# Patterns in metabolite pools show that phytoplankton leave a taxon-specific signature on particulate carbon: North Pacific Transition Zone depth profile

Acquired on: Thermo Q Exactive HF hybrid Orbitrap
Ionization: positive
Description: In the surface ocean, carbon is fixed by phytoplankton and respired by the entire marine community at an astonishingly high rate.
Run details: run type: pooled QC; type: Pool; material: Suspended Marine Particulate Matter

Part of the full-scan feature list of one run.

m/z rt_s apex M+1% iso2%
94.546 583 2.3e5 - -
198.965 583 4.9e4 - -
145.061 584 2.5e5 - -
189.123 584 9.7e4 - -
61.011 584 7.0e4 - -
135.101 584 5.4e4 - -
88.022 584 4.7e4 - -
181.070 585 5.3e4 - -
722.051 585 4.3e4 - -
134.643 587 2.1e5 - -
165.055 587 1.3e5 - -
718.022 587 1.2e5 - -
62.019 587 1.1e5 - -
91.055 587 7.8e4 - -
227.482 587 5.5e4 - -
245.186 587 5.3e4 - -
163.133 587 5.3e4 - -
578.275 587 4.2e4 - -
548.066 587 3.7e4 - -
135.454 588 1.9e5 - -
131.710 588 9.3e4 - -
102.034 588 8.2e4 - -
227.486 588 8.2e4 - -
223.063 588 8.0e4 - -
132.495 588 7.9e4 - -
716.026 588 7.9e4 - -
199.181 588 5.4e4 - -
82.066 588 4.4e4 - -
135.130 589 1.1e5 - -
104.107 589 3.4e4 - -
261.145 590 3.2e4 - -
225.090 591 1.3e5 - -
192.138 591 7.2e4 - -
136.087 591 6.6e4 - -
755.096 591 5.4e4 - -
722.017 591 5.2e4 - -
87.045 591 5.1e4 - -
136.022 591 5.1e4 - -
142.052 591 4.0e4 - -
200.962 591 3.1e4 - -
